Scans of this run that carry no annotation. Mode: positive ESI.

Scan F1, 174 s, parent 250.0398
**dominant (> 70 %)** 229.002 247.013
**minor (10–30 %)** 192.980 248.011
**trace (≤ 10 %)** 103.059 120.087 136.031 139.054 159.075 164.953 193.978 194.041 194.983 209.007 210.994 212.986 227.026 228.011 229.979 230.005 234.986 247.960

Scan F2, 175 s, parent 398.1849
**dominant (> 70 %)** 300.216
**major (30–70 %)** 241.144 318.227
**minor (10–30 %)** 139.114 144.102 241.103 301.218
**trace (≤ 10 %)** 95.093 97.105 107.051 111.119 117.072 173.104 199.119 202.129 227.069 235.106 242.145 268.019 289.111 318.149 319.225

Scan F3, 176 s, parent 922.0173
**dominant (> 70 %)** 922.007
**trace (≤ 10 %)** 299.057 468.145 565.963 574.035 606.216

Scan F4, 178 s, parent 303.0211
**dominant (> 70 %)** 268.980 285.008
**major (30–70 %)** 270.956 288.964 303.022
**minor (10–30 %)** 269.980 271.956 286.006 287.014
**trace (≤ 10 %)** 119.089 137.064 152.077 156.080 165.088 210.068 216.059 243.106 252.948 259.890 267.003 289.973 290.957

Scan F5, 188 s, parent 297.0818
**dominant (> 70 %)** 283.029
**major (30–70 %)** 225.045 267.000
**minor (10–30 %)** 265.019 267.997 281.050 284.030 285.028
**trace (≤ 10 %)** 207.029 226.044 227.025 229.003 247.007 248.991 266.024 268.996 282.050 284.968

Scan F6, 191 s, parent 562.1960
**dominant (> 70 %)** 165.092
**major (30–70 %)** 234.079
**minor (10–30 %)** 166.098 261.150 386.168
**trace (≤ 10 %)** 126.024 137.094 167.102 168.009 188.110 213.121 222.065 243.136 247.103 262.151 265.156 341.122 349.218 356.155 369.198 465.279 524.822

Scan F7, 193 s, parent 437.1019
**dominant (> 70 %)** 200.986
**major (30–70 %)** 121.030
**minor (10–30 %)** 105.035 190.090 262.106 270.041
**trace (≤ 10 %)** 106.039 107.050 122.034 137.064 188.072 189.062 190.054 191.090 196.100 201.991 213.094 225.058 244.096 244.133 263.123 271.038

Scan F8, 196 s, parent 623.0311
**dominant (> 70 %)** 540.007 623.032
**major (30–70 %)** 477.989 558.016
**minor (10–30 %)** 331.952 393.968 413.977 415.972 455.989 475.994 541.011
**trace (≤ 10 %)** 287.947 289.944 290.929 351.959 352.949 353.953 373.967 395.965 457.984 478.984 559.022

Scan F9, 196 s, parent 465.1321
**dominant (> 70 %)** 115.089 188.109
**major (30–70 %)** 250.109 251.140
**minor (10–30 %)** 116.073 187.006 189.115 234.116 249.125 267.130 293.080 329.072 330.061 347.085
**trace (≤ 10 %)** 107.052 231.117 232.029 247.078 252.140 311.066 331.076 385.166

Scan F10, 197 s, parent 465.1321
**dominant (> 70 %)** 188.108
**major (30–70 %)** 115.090 250.107 251.141 293.077
**minor (10–30 %)** 107.052 116.072 187.008 189.111 249.124 267.133 329.087 330.060
**trace (≤ 10 %)** 205.134 219.080 231.114 234.119 247.078 252.133 275.065 311.078 347.088

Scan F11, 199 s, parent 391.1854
**dominant (> 70 %)** 234.110
**major (30–70 %)** 115.089 116.073 210.112 229.046
**minor (10–30 %)** 136.040 136.078 149.026 159.079 164.110 187.125 188.109 191.120 209.133 215.120 233.133 235.119 251.146 255.136 273.146 277.119
**trace (≤ 10 %)** 211.118

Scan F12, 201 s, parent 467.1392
**dominant (> 70 %)** 293.081
**minor (10–30 %)** 247.076 253.195 272.128 275.069 294.083
**trace (≤ 10 %)** 107.087 119.087 135.119 143.088 145.105 147.117 159.120 197.134 204.067 219.084 227.181 234.076 249.090 271.204 276.073 351.163

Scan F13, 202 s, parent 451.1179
**dominant (> 70 %)** 216.067
**minor (10–30 %)** 200.984 217.072 272.129
**trace (≤ 10 %)** 105.037 107.055 107.090 111.086 113.027 126.023 133.098 135.048 181.116 188.108 201.100 203.006 217.049 241.199 259.101 273.133 297.033 337.172

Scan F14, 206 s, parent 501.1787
**dominant (> 70 %)** 261.148
**minor (10–30 %)** 201.127 241.131 251.178 262.157 269.192 287.198 305.216 421.170 422.164
**trace (≤ 10 %)** 105.066 119.090 135.077 135.122 149.138 215.145 227.179 239.179 242.125 243.129 287.164 482.918

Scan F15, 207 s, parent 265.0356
**dominant (> 70 %)** 225.043
**major (30–70 %)** 227.027
**minor (10–30 %)** 226.043
**trace (≤ 10 %)** 105.071 112.071 161.097 176.086 207.031 218.004 228.023 228.059 259.031

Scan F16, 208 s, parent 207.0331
**dominant (> 70 %)** 169.038 190.999
**major (30–70 %)** 174.957 207.037
**minor (10–30 %)** 117.074 133.022 151.026 164.978 169.008 170.028 171.013 172.019 173.019 173.961 176.958 182.965 192.001 192.984 194.992 196.979 198.955 198.989

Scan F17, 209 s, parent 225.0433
**dominant (> 70 %)** 225.043
**trace (≤ 10 %)** 137.041 137.061 151.023 165.954 169.035 171.012 171.034 191.005 191.989 192.990 207.029 208.032 209.013 209.984 210.014 210.993 217.007

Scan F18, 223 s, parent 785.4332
**dominant (> 70 %)** 462.265 480.277
**minor (10–30 %)** 337.251 463.268 481.278 484.235 485.237 498.286
**trace (≤ 10 %)** 126.025 227.145 319.243 338.256 366.170 464.270 465.269 482.277 486.234 499.293 500.290 516.301 538.282 539.285

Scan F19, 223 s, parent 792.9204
**dominant (> 70 %)** 462.265 480.277
**minor (10–30 %)** 337.252 463.270 481.280 498.285 500.213
**trace (≤ 10 %)** 126.026 227.141 319.243 320.245 338.256 352.156 464.266 482.275 499.295 500.288 501.218 502.216 516.298 518.224 519.226

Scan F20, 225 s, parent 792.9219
**dominant (> 70 %)** 462.265 480.277
**minor (10–30 %)** 337.251 463.267 481.279 498.286 500.215 518.224
**trace (≤ 10 %)** 126.025 319.241 338.258 366.173 462.123 464.269 465.268 482.276 483.281 499.291 501.216 502.211 516.299 519.227

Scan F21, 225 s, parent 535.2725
**dominant (> 70 %)** 462.264
**major (30–70 %)** 337.251 463.267 500.213 518.223
**minor (10–30 %)** 126.022 148.006 209.132 319.239 338.251 464.271 480.279 481.276 501.215 519.225 520.270
**trace (≤ 10 %)** 159.121 199.145 227.147 484.247 502.233 520.208

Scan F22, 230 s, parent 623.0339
**dominant (> 70 %)** 540.006 623.032
**major (30–70 %)** 477.989 558.015
**minor (10–30 %)** 331.952 393.970 413.977 415.973 455.989 475.993 541.013
**trace (≤ 10 %)** 269.939 289.943 290.929 292.922 351.959 352.946 353.951 395.961 457.987 478.984 559.015

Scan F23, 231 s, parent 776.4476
**dominant (> 70 %)** 462.266 480.276
**major (30–70 %)** 481.279
**minor (10–30 %)** 337.251 463.269 498.286
**trace (≤ 10 %)** 126.024 227.143 319.241 338.255 464.267 482.278 499.291 500.288 516.298 517.302

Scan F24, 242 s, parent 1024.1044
**dominant (> 70 %)** 480.277
**major (30–70 %)** 462.266 498.287 516.296
**minor (10–30 %)** 463.269 481.278 499.288 517.304
**trace (≤ 10 %)** 313.172 337.246 460.250 464.263 478.263 479.265 482.279 496.248 496.282 500.278 518.303 538.285 1013.598 1015.595

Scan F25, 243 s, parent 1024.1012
**dominant (> 70 %)** 480.276
**major (30–70 %)** 462.268 498.287 516.302
**minor (10–30 %)** 463.271 481.280 499.289
**trace (≤ 10 %)** 337.252 463.234 464.275 478.256 479.265 482.280 483.258 496.269 498.153 500.297 516.211 517.297 518.315 1015.618 1016.606

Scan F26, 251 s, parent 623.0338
**dominant (> 70 %)** 540.006 623.032
**major (30–70 %)** 477.988 558.016
**minor (10–30 %)** 331.954 393.967 413.976 415.971 455.985 475.992 541.009
**trace (≤ 10 %)** 269.937 287.946 289.940 290.928 291.938 311.948 351.961 353.959 395.968 457.983 478.987

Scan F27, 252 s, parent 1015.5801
**dominant (> 70 %)** 480.276
**major (30–70 %)** 462.266 481.278 498.286 516.297
**minor (10–30 %)** 463.269 482.279 499.290
**trace (≤ 10 %)** 337.253 464.273 478.256 499.193 500.288 517.297 518.303 538.289

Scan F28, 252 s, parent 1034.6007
**dominant (> 70 %)** 462.266 480.276
**major (30–70 %)** 481.280 498.286
**minor (10–30 %)** 337.252 463.269 499.289 516.297 1031.594
**trace (≤ 10 %)** 319.242 338.255 464.267 482.278 500.289 517.301 1032.595

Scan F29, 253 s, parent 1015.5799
**dominant (> 70 %)** 480.276
**major (30–70 %)** 462.268 481.280 498.290
**minor (10–30 %)** 463.270 499.292 516.298
**trace (≤ 10 %)** 337.251 460.242 464.251 478.262 479.272 482.274 483.285 500.286 516.200 517.304 518.297

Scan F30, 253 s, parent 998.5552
**dominant (> 70 %)** 462.266 480.275
**minor (10–30 %)** 337.253 338.257 463.269 464.267 481.282 498.281
**trace (≤ 10 %)** 126.022 227.144 319.238 352.148 366.161 460.259 463.201 478.265 482.286 483.281 499.282 516.265 516.311 538.294

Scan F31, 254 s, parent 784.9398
**dominant (> 70 %)** 462.265 480.277 538.280
**major (30–70 %)** 481.281 539.282
**minor (10–30 %)** 337.250 463.270 482.278 498.285 520.271 540.275
**trace (≤ 10 %)** 208.066 227.144 319.235 338.257 413.266 464.268 483.266 499.290 502.254 516.299 521.274

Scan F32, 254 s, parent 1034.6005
**dominant (> 70 %)** 480.277
**major (30–70 %)** 462.266 481.279 498.287 516.297 1031.595
**minor (10–30 %)** 463.270 499.291 517.302 1032.600
**trace (≤ 10 %)** 337.251 464.268 482.279 483.279 500.289 518.300 1013.585 1034.600

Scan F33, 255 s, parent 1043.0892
**dominant (> 70 %)** 480.278
**major (30–70 %)** 462.267 498.286 516.300 538.280
**minor (10–30 %)** 463.267 481.279 499.291 517.300 539.281 1031.597 1032.606
**trace (≤ 10 %)** 337.249 462.178 464.272 482.271 500.282 518.303 520.276 540.280 1033.600 1034.603

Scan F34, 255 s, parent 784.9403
**dominant (> 70 %)** 462.265 480.276 538.280
**major (30–70 %)** 337.251 539.282
**minor (10–30 %)** 463.269 481.279 498.284 520.269 540.287
**trace (≤ 10 %)** 208.064 227.145 319.242 338.256 413.264 462.171 464.270 482.279 484.254 499.290 516.291 521.266

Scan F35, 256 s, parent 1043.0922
**dominant (> 70 %)** 480.279
**major (30–70 %)** 462.267 498.289 516.298 538.283
**minor (10–30 %)** 463.263 481.280 482.283 499.292 517.305 539.283 1031.595 1032.611
**trace (≤ 10 %)** 337.254 464.262 478.262 498.197 500.294 520.268 540.287 1031.453 1033.607

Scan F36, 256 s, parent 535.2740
**dominant (> 70 %)** 148.006 462.266
**major (30–70 %)** 337.250 413.265 463.271 484.249 520.271
**minor (10–30 %)** 126.026 227.145 319.245 338.258 395.254 480.275 481.277 500.212 502.261 518.226
**trace (≤ 10 %)** 208.067 213.166 464.271 501.211 519.224

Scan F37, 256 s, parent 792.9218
**dominant (> 70 %)** 462.268 480.277
**major (30–70 %)** 337.251
**minor (10–30 %)** 463.265 481.277 482.273 498.287 500.213 520.280 538.280
**trace (≤ 10 %)** 208.071 320.244 338.228 352.163 464.272 499.303 501.222 502.213 516.287 538.216 539.287 560.264

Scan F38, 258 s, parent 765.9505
**dominant (> 70 %)** 462.265 480.277
**minor (10–30 %)** 337.251 463.267 464.268 481.279 498.289
**trace (≤ 10 %)** 126.025 208.058 227.143 319.238 338.257 339.254 460.253 465.274 478.271 482.277 499.290 500.297 516.297 517.292 538.290

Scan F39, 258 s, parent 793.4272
**dominant (> 70 %)** 462.266 480.275
**major (30–70 %)** 337.250 463.268
**minor (10–30 %)** 464.270 478.252 481.282 498.289 499.291 500.217 516.300 538.277 560.265
**trace (≤ 10 %)** 126.027 319.238 327.266 338.253 465.252 520.271 520.301 539.291 546.282

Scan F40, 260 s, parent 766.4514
**dominant (> 70 %)** 462.264 480.276
**major (30–70 %)** 463.269
**minor (10–30 %)** 337.251 338.256 464.274 481.278 482.277 498.286 499.300 516.300
**trace (≤ 10 %)** 208.065 319.241 335.235 339.265 460.254 465.272 478.263 481.208 483.284 500.263 538.279

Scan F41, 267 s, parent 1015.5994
**dominant (> 70 %)** 464.280
**major (30–70 %)** 462.265 465.285 480.277
**minor (10–30 %)** 463.269 466.284 481.280 482.289 498.287 500.304 522.283
**trace (≤ 10 %)** 337.250 338.250 339.265 483.295 484.295 499.288 501.304 504.277 516.296 523.290 524.287

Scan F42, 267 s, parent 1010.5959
**dominant (> 70 %)** 464.281 500.302
**major (30–70 %)** 465.284 482.292 522.284
**minor (10–30 %)** 462.269 480.276 483.295 498.287 501.308 523.290
**trace (≤ 10 %)** 463.271 466.284 481.277 484.293 499.289 502.304 504.274 516.302 524.286 999.603 1000.605

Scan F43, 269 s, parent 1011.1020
**dominant (> 70 %)** 464.281 500.303
**major (30–70 %)** 482.292 522.285
**minor (10–30 %)** 462.265 465.286 480.276 483.296 498.286 501.305 516.299 523.290
**trace (≤ 10 %)** 463.268 466.282 481.278 484.296 499.291 502.301 504.277 524.289 999.605 1000.609

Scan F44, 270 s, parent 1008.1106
**dominant (> 70 %)** 464.281 500.304
**major (30–70 %)** 465.285 482.290 522.285
**minor (10–30 %)** 466.282 480.276 483.296 501.306 523.288
**trace (≤ 10 %)** 462.268 467.284 481.282 484.292 498.285 499.291 502.303 503.313 504.281 516.298 999.606 1000.610

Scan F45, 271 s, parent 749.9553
**dominant (> 70 %)** 464.281
**major (30–70 %)** 465.285
**minor (10–30 %)** 482.292 500.305
**trace (≤ 10 %)** 339.267 466.283 483.295 501.306

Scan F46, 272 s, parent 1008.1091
**dominant (> 70 %)** 464.281 500.302
**major (30–70 %)** 465.284 482.291 522.283
**minor (10–30 %)** 466.281 480.277 483.292 501.308 502.307 523.286
**trace (≤ 10 %)** 462.271 467.279 468.276 481.277 484.295 498.287 503.303 504.275 516.304 999.603 1000.602

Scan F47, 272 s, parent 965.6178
**dominant (> 70 %)** 430.293
**major (30–70 %)** 412.282 464.281
**minor (10–30 %)** 337.251 413.286 431.295 448.306 465.285 466.312 482.291 500.303
**trace (≤ 10 %)** 319.242 338.253 339.264 414.286 432.300 449.307 467.318 483.298 501.304

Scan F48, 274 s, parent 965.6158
**dominant (> 70 %)** 430.294 464.282
**major (30–70 %)** 412.282
**minor (10–30 %)** 337.250 372.285 413.286 431.298 448.303 465.286 466.313 482.290 500.301 522.286
**trace (≤ 10 %)** 319.240 338.253 339.265 373.292 408.310 432.299 449.306 467.317 483.296

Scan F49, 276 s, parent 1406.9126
**dominant (> 70 %)** 408.309 500.302 907.611
**major (30–70 %)** 464.283 482.292 501.302 908.615
**minor (10–30 %)** 372.289 390.300 409.313 465.288 502.312 909.604 999.601
**trace (≤ 10 %)** 373.288 408.226 410.319 466.287 483.298 909.528 1000.615 1001.604

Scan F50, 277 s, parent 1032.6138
**dominant (> 70 %)** 464.281
**minor (10–30 %)** 465.285 482.292 500.299
**trace (≤ 10 %)** 339.266 462.265 466.281 483.297 501.305 522.285

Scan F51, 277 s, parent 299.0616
**dominant (> 70 %)** 299.061
**major (30–70 %)** 283.029
**minor (10–30 %)** 266.999 284.029
**trace (≤ 10 %)** 225.021 225.045 226.039 247.010 248.987 265.018 266.021 267.998 268.962 268.995 281.052 282.053 282.937 285.030 286.017

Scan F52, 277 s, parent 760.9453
**dominant (> 70 %)** 464.281
**major (30–70 %)** 465.286 522.282
**minor (10–30 %)** 462.263 466.277 482.289 504.274 523.290
**trace (≤ 10 %)** 337.246 339.268 397.272 463.270 480.276 481.284 483.295 486.265 498.295 500.303 501.307 505.275 522.183 524.284

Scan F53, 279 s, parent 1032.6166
**dominant (> 70 %)** 464.282
**minor (10–30 %)** 465.285 482.294 500.303
**trace (≤ 10 %)** 339.265 462.262 466.283 483.292 484.297 501.306 522.285

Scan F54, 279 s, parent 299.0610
**dominant (> 70 %)** 299.061
**major (30–70 %)** 283.029
**minor (10–30 %)** 266.996 281.049 284.028 285.009
**trace (≤ 10 %)** 117.073 121.103 131.095 207.035 225.043 227.025 230.084 247.010 265.022 266.019 267.992 268.987 270.990 281.014 282.064 282.950

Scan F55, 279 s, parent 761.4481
**dominant (> 70 %)** 464.281
**major (30–70 %)** 522.286
**minor (10–30 %)** 465.283 482.291 500.303 504.273 523.288
**trace (≤ 10 %)** 337.251 339.263 397.275 462.267 463.272 466.280 467.281 480.280 481.283 483.292 486.263 498.289 501.304 505.277 524.278

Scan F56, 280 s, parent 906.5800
**dominant (> 70 %)** 464.281
**major (30–70 %)** 465.283
**minor (10–30 %)** 372.287 482.290 500.301
**trace (≤ 10 %)** 337.253 339.265 354.271 373.296 390.305 408.308 466.286 483.295 501.309

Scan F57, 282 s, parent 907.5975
**dominant (> 70 %)** 464.282
**minor (10–30 %)** 372.289 465.285 482.292 500.304
**trace (≤ 10 %)** 126.024 339.269 354.278 373.295 390.295 408.308 466.283 483.300 501.304

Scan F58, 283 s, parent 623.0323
**dominant (> 70 %)** 540.006 623.032
**major (30–70 %)** 477.989 558.018
**minor (10–30 %)** 331.953 393.970 413.976 415.974 455.988 475.995 541.009
**trace (≤ 10 %)** 125.995 287.947 289.945 329.957 351.961 352.945 353.956 373.963 395.968 457.982 478.984

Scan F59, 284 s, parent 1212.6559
**dominant (> 70 %)** 464.281
**minor (10–30 %)** 465.284 482.291 500.305
**trace (≤ 10 %)** 339.269 466.284 483.295 484.294 501.310

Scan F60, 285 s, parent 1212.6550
**dominant (> 70 %)** 464.280
**minor (10–30 %)** 465.284 482.293 500.300
**trace (≤ 10 %)** 339.271 466.283 483.292 484.296 501.306 502.301 522.289

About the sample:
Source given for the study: animalia
Mass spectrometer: maXis
Preparation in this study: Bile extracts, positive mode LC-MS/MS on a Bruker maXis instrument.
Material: bile
Method: positive mode LC-MS/MS, maXis
Title: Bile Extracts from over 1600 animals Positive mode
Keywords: Bile Acids, Animals, Bile Salts
MassIVE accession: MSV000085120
